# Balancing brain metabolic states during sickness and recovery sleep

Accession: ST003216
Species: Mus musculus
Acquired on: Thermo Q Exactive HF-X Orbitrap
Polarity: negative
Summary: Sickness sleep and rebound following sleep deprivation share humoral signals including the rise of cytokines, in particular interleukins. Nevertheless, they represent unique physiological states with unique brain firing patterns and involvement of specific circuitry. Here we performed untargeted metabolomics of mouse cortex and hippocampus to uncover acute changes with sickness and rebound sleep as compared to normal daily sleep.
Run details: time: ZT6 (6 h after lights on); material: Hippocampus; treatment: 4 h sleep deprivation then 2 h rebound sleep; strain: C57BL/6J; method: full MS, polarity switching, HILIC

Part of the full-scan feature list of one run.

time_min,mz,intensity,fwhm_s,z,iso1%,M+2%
4.69,120.057,6.0e5,4,-,-,-
4.69,136.051,5.7e5,7,-,-,-
4.69,145.052,5.4e5,4,-,-,-
4.69,163.062,5.4e5,6,-,-,-
4.69,133.052,4.7e5,7,-,-,-
4.69,105.046,4.3e5,4,-,-,-
4.69,135.071,4.0e5,11,-,-,-
4.69,111.056,3.7e5,7,-,-,-
4.69,134.036,3.5e5,6,-,-,-
4.71,111.020,2.9e6,6,-,-,-
4.71,73.029,1.8e6,4,1,5,-
4.71,106.981,3.7e5,21,-,-,-
4.73,123.022,5.8e5,13,-,-,-
4.73,144.030,5.4e5,34,-,-,-
4.73,387.121,4.0e5,15,1,23,-
4.75,96.969,1.8e6,19,-,-,-
4.75,69.034,1.4e6,8,-,-,-
4.75,96.977,4.7e5,11,-,-,-
4.77,125.991,3.8e5,25,-,-,-
4.79,138.019,3.6e6,12,-,-,-
4.79,112.985,8.5e5,11,-,-,-
4.79,123.022,5.9e5,10,-,-,-
4.79,135.079,5.6e5,3,-,-,-
4.80,255.233,3.3e6,79,-,-,-
4.80,121.052,3.8e5,7,-,-,-
4.80,372.104,3.3e5,17,1,26,-
4.82,369.061,1.9e6,17,1,12,5
4.82,174.040,1.8e6,7,-,-,-
4.82,336.079,7.5e5,27,1,14,-
4.82,317.018,4.5e5,25,-,-,-
4.84,96.977,4.1e5,8,-,-,-
4.86,83.025,1.1e6,8,-,-,-
4.88,107.036,1.5e6,5,-,-,-
4.88,109.041,1.3e6,8,-,-,-
4.88,132.057,8.9e5,5,-,-,-
4.88,163.062,7.0e5,5,-,-,-
4.88,148.051,6.5e5,5,-,-,-
4.88,91.030,5.9e5,8,-,-,-
4.88,124.051,5.2e5,5,-,-,-
4.88,134.036,5.1e5,5,-,-,-
4.88,122.036,5.0e5,5,-,-,-
4.88,131.036,5.0e5,6,-,-,-
4.88,82.041,4.6e5,6,-,-,-
4.88,145.052,4.3e5,5,-,-,-
4.88,133.052,4.2e5,5,-,-,-
4.88,110.025,4.1e5,21,-,-,-
4.88,147.067,4.0e5,9,-,-,-
4.88,120.057,3.9e5,9,-,-,-
4.88,150.067,3.9e5,5,-,-,-
4.88,175.062,3.9e5,7,-,-,-
4.90,103.015,4.3e6,6,-,-,-
4.90,245.078,4.8e5,16,-,-,-
4.92,121.029,4.1e6,5,-,-,-
4.92,129.092,2.4e6,21,-,-,-
4.92,73.029,2.3e6,25,-,-,-
4.92,85.029,1.4e6,5,-,-,-
4.92,84.009,1.2e6,61,-,-,-
4.92,119.035,4.4e5,48,-,-,-
4.97,96.970,1.6e6,8,-,-,-
4.97,112.985,8.9e5,15,-,-,-
4.97,79.957,3.7e5,9,-,-,-
4.99,219.175,3.0e6,28,-,-,-
4.99,146.046,1.1e6,9,-,-,-
5.05,106.041,3.3e6,7,-,-,-
5.05,96.970,1.7e6,17,-,-,-
5.07,101.061,4.2e6,14,-,-,-
5.07,121.029,3.9e6,9,-,-,-
5.07,87.045,3.7e6,9,-,-,-
5.07,84.009,1.0e6,12,-,-,-
5.07,322.114,3.7e5,40,-,-,-
5.09,91.022,4.7e6,12,-,-,-
5.09,93.034,3.7e6,26,-,-,-
5.09,138.019,3.6e6,16,-,-,-
5.11,157.123,4.1e6,23,-,-,-
5.11,143.108,3.2e6,11,-,-,-
5.11,129.092,2.4e6,23,-,-,-
5.11,95.980,7.3e5,178,-,-,-
5.11,173.095,6.6e5,7,-,-,-
5.11,315.003,4.7e5,26,1,9,-
5.13,166.993,1.2e6,26,-,-,-
5.13,328.045,8.3e5,41,1,13,-
5.13,136.034,4.5e5,17,-,-,-
5.16,146.046,2.3e6,19,-,-,-
5.18,101.061,4.2e6,5,-,-,-
5.18,87.045,3.6e6,10,-,-,-
5.18,255.233,3.1e6,89,-,-,-
5.18,143.108,3.0e6,7,-,-,-
5.18,237.124,2.1e6,93,-,-,-
5.18,166.994,1.3e6,9,-,-,-
5.18,75.009,1.1e6,24,-,-,-
5.18,112.986,7.8e5,9,-,-,-
5.20,109.041,1.3e6,7,-,-,-
5.20,83.025,1.3e6,7,-,-,-
5.20,85.029,1.2e6,68,-,-,-
5.20,193.072,1.1e6,18,1,8,-
5.20,107.036,9.7e5,7,-,-,-
5.20,91.030,8.3e5,7,-,-,-
5.20,132.057,7.0e5,7,-,-,-
5.20,92.025,6.5e5,24,-,-,-
5.20,76.970,6.5e5,23,-,-,-
5.20,136.052,4.7e5,7,-,-,-
5.20,163.063,4.7e5,7,1,12,10
5.20,120.057,4.6e5,6,-,-,-
5.20,148.052,4.4e5,7,-,-,-
5.20,110.036,4.0e5,7,-,-,-
5.20,105.046,3.8e5,5,-,-,-
5.20,133.052,3.5e5,8,-,-,-
5.20,121.052,3.4e5,9,-,-,-
5.24,173.095,1.0e6,8,-,-,-
5.26,187.072,1.1e6,11,-,-,-
5.26,156.075,3.4e5,17,-,-,-
5.28,101.061,4.3e6,6,-,-,-
5.28,217.083,1.9e6,29,-,-,-
5.28,189.040,9.4e5,19,-,-,-
5.29,93.035,3.7e6,9,-,-,-
5.29,135.945,9.7e5,87,-,-,-
5.31,73.029,2.0e6,15,-,-,-
5.31,235.082,1.1e6,35,-,-,-
5.37,135.066,3.6e6,5,-,-,-
5.37,107.036,3.3e6,5,-,-,-
5.37,106.041,3.2e6,5,-,-,-
5.37,132.057,1.4e6,5,-,-,-
5.37,109.041,1.4e6,5,-,-,-
5.37,121.052,1.4e6,5,-,-,-
5.37,148.052,8.8e5,5,-,-,-
5.37,163.062,8.2e5,6,-,-,-
5.37,136.051,7.8e5,5,-,-,-
5.37,122.036,7.6e5,6,-,-,-
5.37,145.052,7.6e5,7,-,-,-
5.37,133.052,7.5e5,5,-,-,-
5.37,134.036,7.3e5,6,-,-,-
5.37,124.052,5.1e5,5,-,-,-
5.37,175.062,5.0e5,7,-,-,-
5.37,150.067,4.8e5,7,-,-,-
5.37,159.067,4.8e5,5,-,-,-
5.37,82.041,4.5e5,5,-,-,-
5.37,131.036,4.3e5,7,-,-,-
5.37,108.020,4.3e5,10,-,-,-
5.37,120.057,4.0e5,5,-,-,-
5.37,147.068,4.0e5,7,-,-,-
5.37,118.041,4.0e5,6,-,-,-
5.37,149.046,3.6e5,5,-,-,-
5.37,177.078,3.6e5,9,-,-,-
5.37,189.078,3.5e5,6,-,-,-
5.37,162.067,3.3e5,6,-,-,-
5.39,91.022,4.7e6,6,-,-,-
5.41,121.029,3.9e6,11,-,-,-
5.41,128.035,3.5e6,11,-,-,-
5.41,87.045,3.4e6,14,-,-,-
5.41,174.041,1.8e6,22,-,-,-
5.41,84.009,1.0e6,14,-,-,-
5.45,101.061,4.2e6,16,-,-,-
5.45,93.034,3.6e6,14,-,-,-
5.45,143.108,3.2e6,50,-,-,-
5.46,146.046,1.7e6,16,-,-,-
5.46,166.993,1.2e6,34,-,-,-
5.46,111.009,7.5e5,19,-,-,-
5.48,91.022,4.4e6,7,-,-,-
5.52,99.009,4.8e5,63,-,-,-
5.54,217.083,1.6e6,13,-,-,-
5.56,87.045,3.5e6,11,-,-,-
5.56,128.035,2.8e6,5,-,-,-
5.60,189.040,6.1e5,10,-,-,-
5.62,115.076,4.5e6,16,-,-,-
5.64,121.029,3.8e6,9,-,-,-
5.67,73.029,2.0e6,39,-,-,-
5.73,134.036,4.7e6,3,-,-,-
5.73,145.052,4.7e6,3,-,-,-
5.73,91.030,4.3e6,3,-,-,-
5.73,133.052,4.1e6,3,-,-,-
5.73,89.024,3.9e6,49,-,-,-
5.73,124.051,3.8e6,3,-,-,-
5.73,150.067,3.2e6,3,-,-,-
5.73,120.057,3.1e6,3,-,-,-
5.73,171.067,3.0e6,3,-,-,-
5.73,157.052,2.8e6,3,-,-,-
5.73,92.025,2.8e6,3,-,-,-
5.73,147.067,2.8e6,3,-,-,-
5.73,149.047,2.7e6,3,-,-,-
5.73,110.036,2.6e6,3,-,-,-
5.73,95.025,2.4e6,3,-,-,-
5.73,123.056,2.4e6,3,-,-,-
5.73,177.078,2.3e6,3,-,-,-
5.73,125.036,2.3e6,3,-,-,-
5.73,162.067,2.2e6,3,-,-,-
5.73,161.047,2.1e6,3,-,-,-
5.73,189.078,2.0e6,3,-,-,-
5.73,118.041,2.0e6,6,-,-,-
5.73,111.020,2.0e6,3,-,-,-
5.73,130.041,1.9e6,6,-,-,-
5.73,137.036,1.7e6,3,-,-,-
5.73,97.041,1.7e6,3,-,-,-
5.73,138.067,1.6e6,3,-,-,-
5.73,187.062,1.6e6,3,-,-,-
5.73,173.083,1.6e6,3,-,-,-
5.73,68.014,1.5e6,3,-,-,-
5.73,179.057,1.5e6,5,-,-,-
5.73,105.046,1.5e6,3,-,-,-
5.73,166.062,1.4e6,3,-,-,-
5.73,121.041,1.4e6,5,-,-,-
5.73,173.047,1.4e6,3,-,-,-
5.73,126.031,1.3e6,5,-,-,-
5.73,113.036,1.3e6,5,-,-,-
5.73,98.025,1.3e6,5,-,-,-
5.73,139.051,1.2e6,3,-,-,-
5.73,127.051,1.2e6,3,-,-,-
5.73,111.056,1.2e6,3,-,-,-
5.73,112.051,1.2e6,115,-,-,-
5.73,135.031,1.1e6,3,-,-,-
5.73,159.031,9.2e5,3,-,-,-
5.73,112.015,8.9e5,3,-,-,-
5.73,147.030,8.8e5,17,-,-,-
5.73,81.046,8.8e5,3,-,-,-
5.73,204.089,7.9e5,5,-,-,-
5.73,99.020,7.7e5,3,-,-,-
5.73,184.063,7.6e5,3,-,-,-
5.73,134.047,7.5e5,5,-,-,-
5.73,201.078,6.9e5,3,-,-,-
5.73,96.009,6.8e5,3,-,-,-
5.73,114.020,6.2e5,3,-,-,-
5.73,185.083,5.9e5,3,-,-,-
5.73,164.083,5.4e5,3,-,-,-
5.73,203.057,5.3e5,11,-,-,-
5.73,178.073,5.3e5,5,-,-,-
5.73,110.025,5.1e5,3,-,-,-
5.73,112.040,5.1e5,5,-,-,-
5.73,86.025,4.8e5,6,-,-,-
5.73,199.073,4.7e5,6,-,-,-
5.73,94.030,4.6e5,5,-,-,-
5.73,199.062,4.6e5,3,-,-,-
5.73,112.999,4.0e5,5,-,-,-
5.73,100.040,4.0e5,6,-,-,-
5.73,219.088,3.7e5,9,-,-,-
5.73,183.067,3.6e5,5,-,-,-
5.73,127.015,3.6e5,5,-,-,-
5.73,182.047,3.5e5,5,-,-,-
5.73,196.063,3.4e5,3,-,-,-
5.73,185.046,3.4e5,3,-,-,-
5.73,100.004,3.3e5,5,-,-,-
5.79,87.045,3.6e6,104,-,-,-
5.79,174.041,1.7e6,16,-,-,-
5.81,115.076,4.6e6,10,-,-,-
5.81,187.072,2.3e6,43,-,-,-
5.82,121.029,3.9e6,16,-,-,-
5.82,128.035,3.2e6,18,-,-,-
5.84,130.087,3.5e6,6,-,-,-
5.86,137.104,3.8e6,6,-,-,-
5.86,132.057,3.6e6,5,-,-,-
5.86,83.025,3.2e6,5,-,-,-
5.86,136.052,3.1e6,5,-,-,-
5.86,148.052,3.0e6,5,-,-,-
5.86,122.036,3.0e6,6,-,-,-
5.86,82.041,2.7e6,5,-,-,-
5.86,134.036,2.5e6,5,-,-,-
5.86,145.052,2.4e6,6,-,-,-
5.86,131.036,2.3e6,6,-,-,-
5.86,108.020,2.2e6,6,-,-,-
5.86,133.052,2.1e6,5,-,-,-
5.86,124.051,2.1e6,5,-,-,-
5.86,135.066,1.9e6,5,-,-,-
5.86,150.067,1.6e6,7,-,-,-
5.86,120.057,1.6e6,5,-,-,-
5.86,149.047,1.5e6,7,-,-,-
5.86,110.036,1.4e6,5,-,-,-
5.86,123.056,1.4e6,5,-,-,-
5.86,111.020,1.3e6,5,-,-,-
5.86,125.036,1.3e6,5,-,-,-
5.86,92.025,1.3e6,5,-,-,-
5.86,161.047,1.1e6,5,-,-,-
5.86,189.078,1.0e6,5,-,-,-
5.86,138.067,9.6e5,6,-,-,-
5.86,137.036,9.6e5,5,-,-,-
5.86,160.063,9.6e5,5,-,-,-
5.86,118.041,9.5e5,5,-,-,-
5.86,97.041,8.9e5,6,-,-,-
5.86,173.083,8.6e5,5,-,-,-
5.86,187.062,8.3e5,5,-,-,-
5.86,130.041,8.3e5,5,-,-,-
5.86,111.056,8.1e5,5,-,-,-
5.86,68.014,7.8e5,10,-,-,-
5.86,121.041,7.7e5,6,-,-,-
5.86,138.031,7.7e5,7,-,-,-
5.86,127.051,7.1e5,5,-,-,-
5.86,113.036,7.1e5,5,-,-,-
5.86,105.046,6.9e5,5,-,-,-
5.86,108.057,6.8e5,8,-,-,-
5.86,135.031,6.5e5,8,-,-,-
5.86,112.015,6.1e5,5,-,-,-
5.86,173.046,6.1e5,5,-,-,-
5.86,124.991,5.0e5,5,-,-,-
5.86,96.009,4.6e5,5,-,-,-
5.86,159.031,4.6e5,5,-,-,-
5.86,201.078,4.6e5,6,-,-,-
5.86,81.046,4.5e5,5,-,-,-
5.86,114.020,4.4e5,5,-,-,-
5.86,99.020,4.2e5,5,-,-,-
5.86,184.062,4.1e5,6,-,-,-
5.86,204.088,4.0e5,5,-,-,-
5.86,110.025,3.7e5,5,-,-,-
5.88,91.022,4.5e6,9,-,-,-
5.88,102.056,7.5e5,146,-,-,-
5.88,76.970,7.0e5,41,-,-,-
5.88,174.956,4.0e5,28,-,-,-
5.90,169.098,9.1e5,104,-,-,-
5.90,142.917,5.8e5,24,-,-,-
5.90,96.977,4.8e5,61,-,-,-
5.92,78.919,1.6e6,11,-,-,-
5.94,80.917,2.1e6,25,-,-,-
5.94,147.030,6.2e5,10,-,-,-
5.94,140.919,5.8e5,23,-,-,-
5.94,123.021,4.8e5,7,-,-,-
5.94,252.935,3.6e5,28,-,-,-
5.96,254.933,3.8e5,19,-,-,-
5.96,254.698,3.4e5,26,3,31,-
5.98,78.919,1.6e6,14,-,-,-
5.99,91.022,4.6e6,10,-,-,-
5.99,147.030,6.8e5,5,-,-,-
5.99,178.072,4.7e5,20,-,-,-
5.99,136.101,4.0e5,14,-,-,-
5.99,116.072,3.5e5,19,-,-,-
6.03,121.052,4.3e6,6,-,-,-
6.03,163.062,3.5e6,5,-,-,-
6.03,122.036,3.5e6,7,-,-,-
6.03,148.051,3.4e6,5,-,-,-
6.03,131.036,3.1e6,7,-,-,-
6.03,133.052,3.0e6,6,-,-,-
6.03,134.036,2.9e6,5,-,-,-
6.03,136.051,2.7e6,6,-,-,-
6.03,145.052,2.5e6,6,-,-,-
6.03,91.030,2.4e6,5,-,-,-
6.03,120.057,2.2e6,5,-,-,-
6.03,124.051,2.2e6,5,-,-,-
6.03,83.025,2.1e6,5,-,-,-
6.03,108.020,2.1e6,6,-,-,-
6.03,175.062,2.0e6,8,-,-,-
6.03,147.067,1.9e6,8,-,-,-
6.03,159.067,1.6e6,5,-,-,-
6.03,150.067,1.5e6,6,-,-,-
6.03,92.025,1.4e6,5,-,-,-
6.03,123.056,1.4e6,5,-,-,-
6.03,149.047,1.4e6,5,-,-,-
6.03,177.078,1.4e6,6,-,-,-
6.03,82.041,1.4e6,5,-,-,-
6.03,118.041,1.4e6,5,-,-,-
6.03,107.025,1.3e6,8,-,-,-
6.03,130.041,1.3e6,5,-,-,-
6.03,111.020,1.3e6,5,-,-,-
6.03,162.067,1.2e6,8,-,-,-
6.03,110.036,1.2e6,6,-,-,-
6.03,137.035,1.2e6,5,-,-,-
6.03,105.046,1.1e6,6,-,-,-
6.03,125.035,1.1e6,6,-,-,-
6.03,161.047,1.1e6,5,-,-,-
6.03,189.078,1.1e6,5,-,-,-
6.03,173.047,1.1e6,5,-,-,-
6.03,126.031,1.1e6,5,-,-,-
6.03,95.025,1.0e6,6,-,-,-
6.03,173.083,9.4e5,5,-,-,-
6.03,121.041,9.4e5,6,-,-,-
6.03,187.062,9.3e5,5,-,-,-
6.03,186.078,8.7e5,7,-,-,-
6.03,138.067,8.6e5,7,-,-,-
6.03,138.031,7.0e5,5,-,-,-
6.03,135.031,6.9e5,5,-,-,-
6.03,134.047,6.8e5,5,-,-,-
6.03,113.036,6.7e5,5,-,-,-
6.03,111.056,5.8e5,5,-,-,-
6.03,159.031,5.7e5,5,-,-,-
6.03,127.051,5.7e5,5,-,-,-
6.03,155.046,5.6e5,29,-,-,-
6.03,201.078,5.6e5,5,-,-,-
6.03,174.078,5.6e5,5,-,-,-
6.03,97.041,5.3e5,7,-,-,-
6.03,124.991,5.3e5,7,-,-,-
6.03,112.015,5.0e5,5,-,-,-
6.03,184.062,4.7e5,5,-,-,-
6.03,110.025,4.5e5,5,-,-,-
6.03,114.019,4.3e5,5,-,-,-
6.03,99.020,4.2e5,5,-,-,-
6.03,185.083,4.1e5,5,-,-,-
6.03,199.062,3.8e5,6,-,-,-
6.03,151.026,3.5e5,5,-,-,-
6.03,164.083,3.5e5,7,-,-,-
6.03,81.046,3.4e5,6,-,-,-
6.03,217.084,3.3e5,3,-,-,-
6.05,135.066,1.8e6,6,-,-,-
6.05,72.993,3.7e5,6,-,-,-
6.07,173.009,7.5e5,15,-,-,-
6.07,132.030,4.7e5,36,-,-,-
6.07,264.109,4.6e5,17,-,-,-
6.07,202.108,3.5e5,18,-,-,-
6.09,73.029,2.1e6,64,-,-,-
6.09,270.946,1.7e6,16,1,6,92
6.09,169.098,9.7e5,32,-,-,-
6.09,147.030,8.3e5,7,-,-,-
6.09,123.021,5.8e5,11,-,-,-
6.13,121.029,4.0e6,17,-,-,-
6.16,106.041,1.8e6,5,-,-,-
6.16,107.036,1.7e6,5,-,-,-
6.16,111.009,9.6e5,23,-,-,-
